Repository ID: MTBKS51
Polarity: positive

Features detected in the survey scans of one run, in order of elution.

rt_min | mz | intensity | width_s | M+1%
17.11 | 598.618 | 8.9e1 | 3 | -
17.11 | 744.572 | 8.7e1 | 6 | -
17.11 | 681.574 | 8.2e1 | 3 | -
17.11 | 721.551 | 7.2e1 | 4 | -
17.11 | 369.322 | 7.1e1 | 12 | -
17.11 | 732.728 | 6.6e1 | 8 | -
17.11 | 761.579 | 6.0e1 | 4 | -
17.11 | 804.622 | 4.8e1 | 3 | -
17.12 | 688.662 | 1.7e2 | 3 | -
17.12 | 446.356 | 1.1e2 | 3 | -
17.12 | 737.584 | 8.4e1 | 4 | -
17.12 | 427.394 | 7.9e1 | 9 | -
17.12 | 694.711 | 7.3e1 | 3 | -
17.12 | 355.299 | 5.6e1 | 6 | -
17.12 | 626.554 | 1.9e2 | 9 | -
17.12 | 690.676 | 1.8e2 | 23 | -
17.12 | 553.547 | 1.8e2 | 18 | -
17.12 | 658.517 | 1.7e2 | 4 | -
17.12 | 671.584 | 1.5e2 | 13 | -
17.12 | 439.398 | 1.5e2 | 23 | -
17.12 | 667.575 | 1.4e2 | 5 | -
17.12 | 436.390 | 1.3e2 | 28 | -
17.12 | 569.585 | 1.3e2 | 7 | -
17.12 | 469.439 | 1.3e2 | 6 | -
17.12 | 383.334 | 1.1e2 | 7 | -
17.12 | 625.522 | 1.0e2 | 4 | -
17.12 | 595.480 | 9.7e1 | 3 | -
17.12 | 217.109 | 6.9e1 | 19 | -
17.13 | 652.663 | 1.9e2 | 10 | 54
17.13 | 657.569 | 1.8e2 | 7 | -
17.13 | 459.363 | 1.6e2 | 13 | -
17.13 | 498.401 | 1.6e2 | 9 | -
17.13 | 502.429 | 1.6e2 | 18 | -
17.13 | 726.641 | 1.4e2 | 19 | -
17.13 | 448.388 | 1.3e2 | 23 | -
17.13 | 702.681 | 1.3e2 | 17 | -
17.13 | 381.324 | 1.2e2 | 45 | -
17.13 | 568.462 | 1.2e2 | 4 | -
17.13 | 435.369 | 1.1e2 | 30 | -
17.13 | 354.297 | 7.1e1 | 7 | -
17.13 | 734.739 | 5.5e1 | 4 | -
17.14 | 465.406 | 1.9e2 | 3 | -
17.14 | 437.382 | 1.7e2 | 11 | -
17.14 | 627.539 | 1.6e2 | 33 | -
17.14 | 513.415 | 1.5e2 | 21 | -
17.14 | 405.321 | 1.4e2 | 57 | -
17.14 | 462.402 | 1.3e2 | 4 | -
17.14 | 474.398 | 1.3e2 | 10 | -
17.14 | 669.574 | 1.2e2 | 6 | -
17.14 | 584.604 | 1.2e2 | 8 | -
17.14 | 460.383 | 1.2e2 | 50 | -
17.14 | 746.572 | 1.1e2 | 9 | -
17.14 | 697.600 | 1.1e2 | 6 | -
17.14 | 720.726 | 7.3e1 | 11 | -
17.14 | 382.336 | 7.0e1 | 14 | -
17.14 | 705.707 | 6.5e1 | 15 | -
17.14 | 761.597 | 6.3e1 | 7 | -
17.15 | 668.605 | 1.7e2 | 14 | -
17.15 | 647.619 | 1.6e2 | 13 | -
17.15 | 692.696 | 1.3e2 | 16 | 46
17.15 | 425.376 | 1.2e2 | 7 | -
17.15 | 514.430 | 1.2e2 | 9 | -
17.15 | 415.305 | 1.1e2 | 35 | -
17.15 | 718.702 | 9.1e1 | 4 | -
17.15 | 513.524 | 7.8e1 | 10 | -
17.15 | 705.525 | 7.5e1 | 7 | -
17.15 | 788.606 | 7.0e1 | 13 | -
17.15 | 485.488 | 5.6e1 | 6 | -
17.15 | 610.193 | 5.5e1 | 6 | -
17.15 | 934.736 | 5.4e1 | 3 | -
17.16 | 543.455 | 1.8e2 | 14 | -
17.16 | 467.427 | 1.6e2 | 15 | -
17.16 | 704.687 | 1.4e2 | 9 | -
17.16 | 625.638 | 1.0e2 | 5 | -
17.16 | 541.548 | 9.6e1 | 13 | -
17.16 | 430.336 | 7.0e1 | 6 | -
17.16 | 735.582 | 6.5e1 | 2 | -
17.16 | 428.416 | 6.4e1 | 4 | -
17.16 | 427.399 | 6.3e1 | 3 | -
17.17 | 481.446 | 1.9e2 | 11 | -
17.17 | 445.327 | 1.8e2 | 23 | -
17.17 | 498.499 | 1.7e2 | 23 | -
17.17 | 450.403 | 1.7e2 | 41 | -
17.17 | 393.321 | 1.7e2 | 41 | -
17.17 | 499.403 | 1.4e2 | 31 | -
17.17 | 709.536 | 1.4e2 | 6 | -
17.17 | 380.330 | 1.1e2 | 7 | -
17.17 | 689.552 | 1.1e2 | 4 | -
17.17 | 714.689 | 9.2e1 | 4 | -
17.17 | 456.441 | 8.5e1 | 5 | -
17.17 | 575.414 | 8.3e1 | 5 | -
17.17 | 418.341 | 8.1e1 | 9 | -
17.17 | 451.395 | 1.8e2 | 12 | -
17.17 | 599.512 | 1.7e2 | 4 | -
17.17 | 597.609 | 1.4e2 | 10 | -
17.17 | 569.475 | 1.3e2 | 4 | -
17.17 | 680.690 | 1.3e2 | 12 | -
17.18 | 544.485 | 1.9e2 | 3 | -
17.18 | 461.386 | 1.7e2 | 4 | -
17.18 | 513.424 | 1.5e2 | 7 | -
17.18 | 420.341 | 1.3e2 | 11 | -
17.18 | 541.444 | 1.2e2 | 4 | -
17.18 | 582.489 | 1.2e2 | 5 | -
17.18 | 415.306 | 1.2e2 | 32 | -
17.18 | 595.494 | 1.2e2 | 3 | -
17.18 | 766.555 | 9.7e1 | 5 | -
17.18 | 533.367 | 8.7e1 | 10 | -
17.18 | 514.535 | 7.8e1 | 8 | -
17.18 | 761.581 | 6.3e1 | 4 | -
17.18 | 413.288 | 5.7e1 | 4 | -
17.18 | 432.362 | 5.7e1 | 7 | -
17.19 | 747.547 | 1.3e2 | 6 | -
17.19 | 680.483 | 1.3e2 | 6 | -
17.19 | 665.666 | 1.2e2 | 14 | -
17.19 | 421.350 | 1.2e2 | 17 | -
17.19 | 527.530 | 9.5e1 | 10 | -
17.19 | 728.568 | 8.9e1 | 5 | -
17.19 | 609.497 | 8.4e1 | 4 | -
17.19 | 685.440 | 7.8e1 | 5 | -
17.19 | 760.602 | 7.4e1 | 5 | -
17.19 | 458.376 | 7.1e1 | 10 | -
17.19 | 732.717 | 6.6e1 | 3 | -
17.19 | 432.355 | 5.9e1 | 14 | -
17.20 | 708.513 | 1.9e2 | 6 | -
17.20 | 489.412 | 1.6e2 | 3 | -
17.20 | 682.627 | 1.3e2 | 4 | -
17.20 | 659.522 | 1.1e2 | 8 | -
17.20 | 725.610 | 1.0e2 | 5 | -
17.20 | 661.505 | 9.5e1 | 5 | -
17.21 | 357.266 | 1.4e2 | 21 | -
17.21 | 408.355 | 1.2e2 | 8 | -
17.21 | 740.649 | 1.2e2 | 5 | -
17.21 | 706.703 | 1.1e2 | 12 | -
17.21 | 472.390 | 1.0e2 | 4 | -
17.21 | 624.521 | 9.9e1 | 8 | -
17.21 | 745.587 | 7.5e1 | 5 | -
17.21 | 758.590 | 6.7e1 | 4 | -
17.22 | 490.435 | 1.9e2 | 9 | -
17.22 | 583.482 | 1.2e2 | 3 | -
17.22 | 596.498 | 1.2e2 | 4 | -
17.22 | 665.471 | 8.4e1 | 8 | -
17.22 | 409.349 | 7.7e1 | 4 | -
17.23 | 511.498 | 1.7e2 | 21 | -
17.23 | 423.356 | 1.4e2 | 9 | -
17.23 | 683.581 | 1.3e2 | 10 | -
17.23 | 569.581 | 1.2e2 | 37 | -
17.23 | 394.341 | 1.1e2 | 56 | -
17.23 | 679.684 | 9.0e1 | 8 | -
17.23 | 403.311 | 8.3e1 | 7 | -
17.23 | 570.600 | 7.9e1 | 3 | -
17.23 | 619.440 | 6.8e1 | 6 | -
17.23 | 442.346 | 6.1e1 | 5 | -
17.23 | 427.305 | 5.7e1 | 4 | -
17.23 | 384.348 | 5.6e1 | 8 | -
17.23 | 605.579 | 1.8e2 | 7 | -
17.23 | 661.633 | 1.5e2 | 29 | -
17.23 | 555.457 | 1.3e2 | 6 | -
17.23 | 471.378 | 1.0e2 | 8 | -
17.23 | 710.654 | 9.3e1 | 5 | -
17.23 | 541.556 | 8.8e1 | 5 | -
17.23 | 790.599 | 8.0e1 | 16 | -
17.23 | 730.712 | 7.8e1 | 11 | -
17.23 | 705.531 | 7.8e1 | 6 | -
17.23 | 497.388 | 7.2e1 | 6 | -
17.23 | 428.418 | 5.5e1 | 3 | -
17.24 | 525.512 | 1.9e2 | 10 | -
17.24 | 487.391 | 1.7e2 | 17 | -
17.24 | 645.589 | 1.7e2 | 5 | -
17.24 | 637.639 | 1.6e2 | 8 | -
17.24 | 555.566 | 1.2e2 | 22 | -
17.24 | 768.648 | 8.2e1 | 6 | -
17.24 | 799.635 | 5.6e1 | 4 | -
17.24 | 640.671 | 5.6e1 | 4 | -
17.25 | 477.417 | 1.8e2 | 21 | -
17.25 | 476.417 | 1.7e2 | 24 | -
17.25 | 424.375 | 1.7e2 | 32 | -
17.25 | 516.445 | 1.6e2 | 7 | -
17.25 | 488.414 | 1.6e2 | 26 | -
17.25 | 765.553 | 1.4e2 | 4 | -
17.25 | 443.335 | 1.0e2 | 8 | -
17.25 | 725.624 | 8.4e1 | 4 | -
17.25 | 694.719 | 7.9e1 | 7 | -
17.25 | 542.559 | 7.8e1 | 7 | -
17.25 | 427.400 | 6.7e1 | 11 | -
17.25 | 430.326 | 5.9e1 | 6 | -
17.25 | 717.704 | 4.7e1 | 5 | -
17.26 | 623.619 | 1.7e2 | 17 | -
17.26 | 698.219 | 1.3e2 | 8 | -
17.26 | 484.492 | 1.3e2 | 4 | -
17.26 | 425.381 | 1.1e2 | 7 | -
17.26 | 626.654 | 8.2e1 | 5 | -
17.26 | 639.661 | 8.2e1 | 10 | -
17.26 | 653.680 | 7.8e1 | 7 | -
17.26 | 598.636 | 7.4e1 | 6 | -
17.27 | 688.661 | 1.9e2 | 13 | -
17.27 | 668.607 | 1.8e2 | 3 | -
17.27 | 407.337 | 1.5e2 | 22 | -
17.27 | 366.324 | 1.0e2 | 4 | -
17.27 | 756.672 | 9.0e1 | 4 | -
17.27 | 699.212 | 8.9e1 | 7 | -
